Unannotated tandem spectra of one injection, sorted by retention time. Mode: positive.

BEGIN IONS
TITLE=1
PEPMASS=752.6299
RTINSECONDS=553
112.085 2
115.075 3
123.112 3
135.121 2
171.997 3
199.168 2
227.200 100
228.202 17
229.208 3
231.194 3
236.194 3
265.890 3
298.747 3
301.230 2
323.250 3
327.752 3
359.757 3
366.284 3
457.882 2
459.304 3
461.377 2
542.929 3
578.372 3
599.942 3
605.448 3
727.143 3
750.242 3
750.518 3
END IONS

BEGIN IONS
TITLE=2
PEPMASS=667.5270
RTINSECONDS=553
115.112 8
117.090 8
173.154 14
175.131 6
231.193 4
232.199 3
233.176 4
243.935 2
289.237 4
298.739 2
312.220 2
327.761 2
369.252 3
427.297 2
445.303 2
655.994 10
656.496 15
656.998 4
657.507 6
658.476 3
658.978 3
659.472 2
659.999 2
664.432 3
664.510 100
665.011 88
665.513 48
666.013 22
END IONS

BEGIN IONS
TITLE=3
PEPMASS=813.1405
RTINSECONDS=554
101.097 3
115.111 12
117.091 6
173.153 15
174.156 3
175.135 4
185.137 3
231.197 12
233.175 4
285.835 4
369.264 3
371.244 4
386.314 3
429.280 3
543.373 4
666.278 4
800.655 3
801.608 4
802.617 3
803.589 3
809.614 59
810.116 100
810.618 43
810.710 3
811.115 16
811.387 3
811.626 13
END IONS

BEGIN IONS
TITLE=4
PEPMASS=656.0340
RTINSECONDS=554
115.112 41
117.091 30
135.003 15
157.121 15
173.154 100
174.158 18
175.132 13
214.153 21
231.194 65
232.191 23
233.171 36
243.178 16
269.719 71
270.217 17
272.202 16
289.237 38
298.741 32
299.242 14
301.219 19
327.759 55
330.739 18
357.292 17
385.799 22
405.321 13
414.823 13
424.339 14
473.867 17
598.005 13
END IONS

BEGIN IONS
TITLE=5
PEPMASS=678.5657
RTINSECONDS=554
100.084 15
115.113 15
117.091 19
173.156 26
207.136 15
278.843 17
289.240 15
337.103 100
337.940 16
338.898 16
365.137 63
366.135 16
367.140 15
408.309 15
457.856 17
464.277 16
549.811 16
656.495 25
666.960 16
669.986 18
670.518 20
671.019 16
673.089 15
674.034 15
674.973 40
675.475 34
675.980 40
676.479 40
END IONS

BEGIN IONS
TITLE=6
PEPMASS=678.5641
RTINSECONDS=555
99.044 16
115.112 16
117.092 26
123.083 17
173.151 34
231.187 16
233.177 14
298.743 18
309.194 16
327.766 16
337.104 61
338.097 16
359.259 14
365.135 53
391.914 15
438.292 18
501.885 14
607.382 14
667.510 15
667.964 15
670.019 48
670.521 57
674.540 14
674.975 87
675.476 100
675.981 57
676.240 14
676.989 19
END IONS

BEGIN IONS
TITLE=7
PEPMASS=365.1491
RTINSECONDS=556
107.967 100
226.952 95
243.098 100
270.775 100
END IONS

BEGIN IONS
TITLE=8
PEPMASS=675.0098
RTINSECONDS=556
115.113 36
119.082 25
173.152 100
231.199 25
284.814 30
347.302 21
365.138 77
405.326 24
429.360 25
438.892 26
572.925 24
656.495 30
666.422 27
669.607 26
670.013 24
670.972 43
671.473 97
671.978 48
672.490 35
672.521 43
END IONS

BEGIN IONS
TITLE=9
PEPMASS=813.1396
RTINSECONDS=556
115.112 13
117.091 13
118.094 3
157.124 3
173.154 17
175.132 10
231.195 12
233.175 6
234.175 4
243.174 4
311.214 4
347.272 3
371.274 3
405.317 5
415.812 3
427.310 3
429.281 4
505.335 3
801.105 3
801.605 3
802.094 5
802.600 3
809.615 78
810.115 100
810.618 59
811.023 3
811.119 32
811.619 9
END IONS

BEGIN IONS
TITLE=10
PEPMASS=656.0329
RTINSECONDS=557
115.111 57
117.091 40
173.154 100
174.158 26
175.133 18
231.195 42
232.198 13
233.175 36
241.198 12
243.175 19
269.721 50
270.221 12
272.197 23
289.235 27
298.739 68
299.243 22
301.219 9
311.219 8
327.761 27
328.263 15
330.740 11
347.276 11
356.783 20
357.285 20
359.264 11
385.803 16
405.324 16
543.379 9
END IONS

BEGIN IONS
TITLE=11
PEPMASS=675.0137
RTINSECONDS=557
101.097 21
115.109 25
117.091 94
173.151 26
175.140 20
231.199 20
251.170 22
255.236 24
313.762 20
337.106 25
365.136 42
400.330 19
504.297 31
505.846 26
655.998 31
666.462 45
670.015 33
670.515 56
670.966 100
671.471 92
671.984 40
672.011 23
672.030 48
672.492 21
673.510 20
END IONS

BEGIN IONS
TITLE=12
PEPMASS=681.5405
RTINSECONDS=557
115.111 5
116.120 2
117.091 2
173.151 9
175.136 3
231.194 3
233.179 2
312.762 2
337.102 3
338.104 2
365.138 8
366.137 3
377.788 2
655.985 3
656.491 3
658.476 2
663.463 2
670.012 5
670.512 3
671.015 4
677.948 6
678.460 9
678.525 100
678.953 3
679.027 64
679.448 3
679.530 39
680.032 21
END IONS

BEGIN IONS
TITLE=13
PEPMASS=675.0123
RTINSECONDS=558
115.112 68
117.088 44
172.140 17
173.153 48
233.173 24
247.191 18
308.757 22
313.252 17
365.136 48
391.277 20
521.420 19
656.004 28
658.603 17
666.451 29
667.461 26
670.014 51
670.457 18
670.511 25
670.968 73
671.475 100
671.978 36
672.025 23
672.496 46
END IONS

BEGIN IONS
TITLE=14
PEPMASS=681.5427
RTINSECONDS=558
115.112 7
117.091 4
173.153 9
231.198 4
298.737 2
337.102 3
357.277 3
365.132 6
366.146 4
386.799 2
521.402 2
655.996 3
656.501 2
657.002 2
670.015 6
670.520 6
677.448 3
677.956 10
678.289 2
678.366 3
678.454 10
678.526 100
678.647 3
678.953 4
679.028 99
679.533 43
679.603 2
680.033 22
END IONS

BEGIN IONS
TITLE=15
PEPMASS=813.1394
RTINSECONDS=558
115.112 14
116.119 2
117.090 9
173.153 19
175.130 4
231.195 6
233.173 3
290.240 2
311.223 3
349.256 4
371.236 3
387.274 3
429.281 4
656.497 3
659.471 3
669.456 5
669.488 3
795.533 2
801.098 5
801.598 5
802.091 2
809.616 74
810.116 100
810.401 3
810.620 67
811.118 25
811.537 3
811.622 9
END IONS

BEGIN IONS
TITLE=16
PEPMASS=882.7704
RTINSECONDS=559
100.088 6
115.081 6
145.123 100
146.125 17
184.875 6
217.179 40
289.236 43
290.239 14
317.694 6
343.028 6
361.291 21
362.291 6
387.291 7
433.359 27
434.359 10
505.408 16
506.409 9
640.136 6
649.526 14
668.944 6
669.463 18
669.968 27
712.963 13
722.342 6
723.598 8
865.699 22
866.699 21
867.701 8
END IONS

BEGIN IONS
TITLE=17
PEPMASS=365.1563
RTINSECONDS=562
151.092 79
169.195 88
319.294 100
363.210 79
END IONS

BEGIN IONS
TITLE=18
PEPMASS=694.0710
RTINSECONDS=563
107.971 42
115.113 37
133.085 37
136.116 42
173.156 76
175.137 35
185.129 31
231.198 42
233.170 31
249.208 32
250.204 32
285.808 31
298.742 40
327.759 34
337.111 31
353.080 44
356.784 34
361.895 39
384.304 32
444.344 34
637.021 37
640.916 31
649.364 32
657.047 39
685.023 60
685.524 100
688.008 42
692.531 32
END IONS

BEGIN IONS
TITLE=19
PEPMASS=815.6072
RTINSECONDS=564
115.109 5
173.151 7
191.065 3
236.191 4
272.702 3
289.230 6
311.219 7
359.763 6
366.132 5
371.048 3
371.242 4
389.257 6
403.899 3
429.293 3
488.318 6
561.390 4
669.494 3
809.767 3
811.117 5
811.632 8
812.094 74
812.250 4
812.396 4
812.596 100
812.938 4
813.095 89
813.601 28
814.099 13
END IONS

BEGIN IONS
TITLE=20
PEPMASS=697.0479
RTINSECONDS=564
115.109 16
151.107 10
173.153 23
185.132 9
233.172 11
255.159 9
261.200 9
277.919 8
282.270 8
298.735 11
301.212 9
326.245 8
353.203 8
354.842 8
356.780 10
365.786 8
369.271 10
399.309 10
487.320 12
561.412 9
601.448 8
685.016 20
685.517 17
687.990 13
693.533 77
694.033 100
694.532 67
695.038 19
END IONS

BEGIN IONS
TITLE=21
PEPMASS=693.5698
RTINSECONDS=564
115.075 34
115.112 51
117.090 38
173.152 100
175.135 29
233.175 58
251.180 22
269.723 24
270.222 22
298.745 37
299.232 24
349.261 25
372.969 27
524.097 29
657.537 25
685.018 84
685.524 70
686.021 40
686.527 32
687.508 22
690.465 22
END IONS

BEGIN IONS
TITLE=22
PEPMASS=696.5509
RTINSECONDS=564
115.111 5
117.091 6
173.153 13
233.171 6
269.718 3
280.266 3
299.235 3
306.902 3
326.705 3
351.218 3
685.009 4
685.519 7
686.007 3
687.502 4
693.252 4
693.532 100
694.033 64
694.536 35
694.619 4
694.661 4
694.984 3
695.034 11
END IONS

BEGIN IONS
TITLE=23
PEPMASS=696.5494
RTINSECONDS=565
115.073 2
115.112 6
117.090 4
145.123 2
173.154 8
174.154 4
175.132 2
231.197 5
233.176 3
249.208 2
269.717 3
289.235 2
291.217 2
311.221 2
356.778 3
387.274 2
444.342 2
685.017 12
685.521 5
686.019 5
686.515 2
687.487 3
687.997 3
693.532 100
694.034 88
694.329 2
694.535 56
695.038 17
END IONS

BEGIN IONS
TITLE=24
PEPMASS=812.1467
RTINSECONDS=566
115.078 4
115.111 17
117.090 5
159.141 3
173.154 13
174.157 5
175.132 5
176.138 4
185.131 2
231.195 10
233.177 7
312.222 3
371.242 2
387.262 3
487.326 3
503.353 3
581.422 3
601.432 3
619.426 3
737.502 3
801.604 3
802.607 5
804.584 2
807.856 2
808.087 2
809.614 86
810.117 100
810.618 51
END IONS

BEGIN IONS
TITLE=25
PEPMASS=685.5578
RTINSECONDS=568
115.111 37
117.091 13
173.154 100
174.156 13
175.136 35
185.137 15
231.194 61
232.197 17
233.174 31
241.203 18
243.175 17
269.719 37
270.220 16
272.201 23
289.236 22
298.737 40
299.243 27
301.217 20
327.760 27
330.241 20
347.283 17
356.782 14
385.798 12
414.820 16
463.363 20
682.843 13
683.502 16
683.840 12
END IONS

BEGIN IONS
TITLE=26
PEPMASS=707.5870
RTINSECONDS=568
115.072 12
115.118 14
117.090 16
135.107 17
173.155 42
231.189 14
232.196 12
291.224 14
337.096 18
365.135 65
366.142 22
451.273 12
496.284 12
538.832 12
540.901 12
568.797 15
670.580 14
685.026 14
687.130 14
687.488 13
699.195 14
700.030 19
703.792 13
703.997 67
704.498 100
705.006 26
705.485 21
706.002 28
END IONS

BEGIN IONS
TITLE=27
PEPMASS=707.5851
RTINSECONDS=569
115.109 30
117.090 16
173.153 27
217.175 17
223.104 11
231.195 20
243.181 12
251.186 11
270.225 16
365.136 89
366.137 26
485.342 11
550.860 11
637.542 12
685.512 18
695.476 12
695.998 13
699.034 12
703.996 67
704.430 12
704.500 100
704.815 11
704.936 11
704.997 80
705.498 52
705.686 16
706.010 28
END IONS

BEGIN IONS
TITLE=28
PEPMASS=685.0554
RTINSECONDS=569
115.113 39
117.092 33
173.152 100
174.154 13
175.134 17
214.152 16
231.195 33
232.202 16
233.173 34
241.203 11
269.719 26
270.219 16
272.194 12
289.235 11
298.742 18
299.244 11
299.740 10
301.216 9
327.759 19
328.260 20
356.785 22
371.237 9
386.305 10
407.318 11
415.321 11
601.426 14
682.169 9
683.491 14
END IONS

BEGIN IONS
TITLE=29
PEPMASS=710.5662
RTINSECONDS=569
115.074 3
115.110 8
117.091 4
173.153 9
227.202 4
252.195 3
284.716 3
351.292 3
352.430 3
365.134 13
551.337 3
685.012 5
685.508 6
688.417 3
697.818 3
699.035 6
699.536 5
706.476 7
706.785 4
706.977 5
707.070 4
707.480 10
707.545 100
708.049 87
708.151 4
708.483 8
708.548 47
709.053 25
END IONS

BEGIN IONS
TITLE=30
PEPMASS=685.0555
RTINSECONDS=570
115.111 56
117.091 43
173.153 100
175.131 31
231.197 78
232.199 14
233.176 55
241.203 33
243.177 19
269.718 33
270.219 30
272.201 15
289.236 25
290.246 12
291.215 15
298.743 31
299.240 19
301.219 13
327.765 27
330.241 13
356.787 11
359.257 25
366.287 14
371.239 13
385.803 17
386.305 19
405.320 14
414.825 11
END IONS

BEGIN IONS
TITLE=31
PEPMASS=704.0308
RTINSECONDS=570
107.966 16
115.113 47
173.154 43
175.129 38
231.195 26
233.173 17
251.167 16
338.223 16
365.135 40
366.136 18
559.400 15
612.838 14
653.373 16
685.017 29
692.530 16
695.471 32
699.041 38
699.534 26
699.990 100
700.497 35
700.982 50
701.013 42
701.497 31
END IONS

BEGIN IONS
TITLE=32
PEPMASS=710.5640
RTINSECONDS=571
115.113 3
117.093 3
173.154 13
175.134 3
227.201 3
231.198 2
233.174 4
349.254 3
365.134 6
366.137 3
369.791 3
551.331 2
685.013 6
685.525 3
686.020 3
699.037 7
699.535 5
700.048 3
706.377 2
706.479 7
706.976 11
707.354 3
707.477 10
707.547 100
707.974 6
708.048 88
708.550 51
709.050 21
END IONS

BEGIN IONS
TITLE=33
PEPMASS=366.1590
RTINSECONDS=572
107.088 82
129.989 100
161.129 82
197.187 96
324.319 68
END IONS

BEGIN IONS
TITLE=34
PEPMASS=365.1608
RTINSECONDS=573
107.968 100
129.991 79
214.223 92
223.099 92
225.116 100
242.849 83
252.871 100
282.955 83
298.918 79
347.315 88
END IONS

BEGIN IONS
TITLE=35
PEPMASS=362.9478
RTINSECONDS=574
105.033 75
106.037 57
107.966 67
135.007 40
163.076 100
164.076 47
165.082 58
192.945 53
197.972 53
203.053 38
226.947 58
277.922 48
294.938 38
324.803 35
328.219 33
343.164 32
361.186 27
END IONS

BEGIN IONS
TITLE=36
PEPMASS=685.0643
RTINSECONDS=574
115.112 55
117.091 23
173.153 100
174.157 20
175.131 30
231.194 65
232.198 19
233.174 32
243.179 21
250.202 12
269.720 36
270.221 16
272.195 31
289.237 23
290.237 12
291.216 18
298.741 58
299.238 20
301.217 35
308.241 11
327.759 27
328.261 18
347.280 12
356.783 17
385.802 13
596.463 10
681.499 11
682.177 12
END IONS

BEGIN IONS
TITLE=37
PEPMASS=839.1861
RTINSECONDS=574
108.088 43
117.094 43
158.966 40
173.155 100
176.075 36
228.199 40
233.179 79
311.214 36
337.103 36
349.259 38
365.144 26
380.300 40
451.653 41
505.320 38
529.426 43
536.057 38
659.781 43
698.480 74
698.517 68
698.987 45
830.104 30
831.134 34
833.610 36
835.977 40
836.615 49
837.625 40
END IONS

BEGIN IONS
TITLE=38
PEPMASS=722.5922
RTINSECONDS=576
115.112 100
117.091 48
135.120 31
141.913 36
173.151 74
175.153 33
203.019 33
214.148 48
231.194 48
283.262 38
298.736 31
307.274 31
330.236 39
349.250 34
350.257 38
382.280 34
386.919 34
394.820 34
554.876 39
602.421 36
625.606 38
714.042 57
714.543 54
719.504 49
719.704 33
719.885 33
720.115 46
720.878 44
END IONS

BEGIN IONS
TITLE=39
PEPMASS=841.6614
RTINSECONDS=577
115.077 8
115.111 28
117.091 14
173.154 13
174.157 7
175.133 7
231.197 26
243.175 7
251.189 8
274.217 7
283.266 7
341.259 7
348.273 7
387.271 7
410.768 7
486.357 6
523.375 10
526.343 7
597.475 7
727.515 7
838.634 90
838.808 7
838.944 7
839.049 7
839.138 100
839.645 60
839.808 7
840.145 17
END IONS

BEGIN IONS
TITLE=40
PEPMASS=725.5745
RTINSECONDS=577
115.111 10
117.089 10
119.084 6
123.943 6
135.000 6
173.154 16
174.153 7
231.196 8
233.174 9
269.869 6
270.219 7
284.812 7
291.217 10
328.753 6
337.096 8
356.788 6
445.319 8
518.748 6
541.405 6
569.868 8
714.048 13
715.037 7
722.552 100
722.865 6
723.052 66
723.143 10
723.556 45
724.055 14
END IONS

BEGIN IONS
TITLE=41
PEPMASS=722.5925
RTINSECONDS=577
115.110 56
117.092 94
173.152 60
175.133 27
176.144 20
219.178 19
231.191 24
233.172 23
269.726 21
289.238 26
307.745 30
337.103 36
343.256 21
356.788 19
405.318 29
472.875 22
555.377 19
714.039 100
714.542 20
715.041 25
717.530 19
720.494 30
720.563 23
END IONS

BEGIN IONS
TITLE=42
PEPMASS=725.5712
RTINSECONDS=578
99.081 3
115.110 8
117.090 13
173.152 22
175.132 5
231.195 8
233.174 9
289.236 4
337.101 4
365.140 3
367.266 4
372.255 4
698.464 3
714.037 9
714.532 9
715.037 5
716.516 4
722.046 4
722.206 5
722.459 4
722.553 100
723.054 79
723.557 56
724.058 9
END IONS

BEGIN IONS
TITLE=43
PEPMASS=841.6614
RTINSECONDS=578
115.113 21
117.090 13
173.154 29
175.134 10
175.153 5
176.141 7
214.157 6
231.200 16
233.174 10
291.223 11
369.262 9
369.793 6
386.763 5
425.336 5
443.307 5
482.391 5
531.927 6
545.372 5
669.756 5
809.591 6
831.119 5
838.495 5
838.637 65
838.923 5
839.136 100
839.437 6
839.640 54
840.145 29
END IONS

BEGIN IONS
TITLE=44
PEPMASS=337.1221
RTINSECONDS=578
226.222 70
268.851 100
278.285 74
END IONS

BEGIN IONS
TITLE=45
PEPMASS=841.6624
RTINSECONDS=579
99.082 5
115.110 14
117.089 15
173.152 23
174.154 5
175.134 7
185.132 5
214.151 8
231.197 12
233.178 7
249.174 5
265.968 5
298.740 6
354.127 4
487.336 5
619.436 5
757.645 5
813.902 5
830.619 8
838.125 6
838.278 7
838.633 71
838.840 5
838.888 5
839.137 100
839.561 5
839.639 42
840.137 26
END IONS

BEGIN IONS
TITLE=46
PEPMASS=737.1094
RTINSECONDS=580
103.053 39
115.114 44
117.089 81
158.966 39
171.137 39
173.152 53
206.139 34
211.211 36
231.199 34
251.170 36
283.262 34
284.827 44
293.199 37
310.198 36
343.986 39
439.821 37
484.340 36
637.844 39
644.843 34
652.702 34
682.479 39
729.229 34
733.024 56
733.535 36
734.017 66
734.519 47
735.009 41
735.498 100
END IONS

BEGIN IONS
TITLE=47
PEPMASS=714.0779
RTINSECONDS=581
115.111 52
117.094 42
160.141 15
173.153 100
174.158 29
175.133 33
217.180 15
231.193 49
232.195 22
233.175 30
243.176 26
249.205 19
272.195 32
289.240 37
291.216 27
298.741 58
299.232 36
327.763 17
328.263 29
347.280 16
376.834 16
385.801 34
405.330 31
407.295 19
414.825 16
423.833 16
560.957 16
710.515 23
END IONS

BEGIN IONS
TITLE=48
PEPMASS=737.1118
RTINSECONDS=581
107.966 22
115.075 22
117.093 24
133.085 24
173.154 27
174.157 23
231.199 21
233.173 44
320.332 36
335.295 25
350.942 21
351.289 21
362.909 26
439.329 24
571.346 25
650.829 22
674.937 22
680.475 24
714.017 24
714.561 29
728.571 23
733.030 35
733.518 51
734.027 51
734.517 51
734.743 24
734.781 26
735.493 100
END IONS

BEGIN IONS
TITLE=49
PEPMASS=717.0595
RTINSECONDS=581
101.095 9
115.111 18
117.092 25
159.138 10
173.153 56
174.157 9
175.135 17
214.157 15
231.199 22
233.175 10
241.211 10
269.720 34
270.233 9
272.701 14
278.720 15
298.741 37
327.766 14
328.261 14
349.291 12
385.804 13
386.302 10
481.858 12
596.475 9
713.047 10
714.038 100
714.540 66
715.041 46
715.554 22
END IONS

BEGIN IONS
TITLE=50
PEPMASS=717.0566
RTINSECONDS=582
115.111 25
117.091 12
173.154 67
174.154 13
175.132 28
231.195 49
233.174 32
269.715 14
289.232 20
298.739 16
299.241 14
301.219 12
301.722 14
308.248 10
327.759 20
328.263 18
330.741 11
356.785 12
359.258 13
365.287 10
406.316 11
422.345 10
475.347 11
530.901 17
714.039 100
714.540 89
715.040 79
715.540 22
END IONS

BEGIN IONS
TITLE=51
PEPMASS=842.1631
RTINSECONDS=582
115.111 17
117.091 13
173.154 34
175.133 14
185.136 5
193.148 4
231.195 14
233.170 6
347.276 11
365.128 4
371.249 11
429.280 7
487.319 6
617.429 6
727.499 12
728.005 5
736.998 7
765.584 4
830.102 5
830.620 8
833.169 4
838.123 6
838.638 100
839.136 90
839.279 6
839.641 84
840.139 38
840.631 10
END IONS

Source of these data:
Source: Homo sapiens
Mass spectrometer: maXis
This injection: material: skin swab
Study: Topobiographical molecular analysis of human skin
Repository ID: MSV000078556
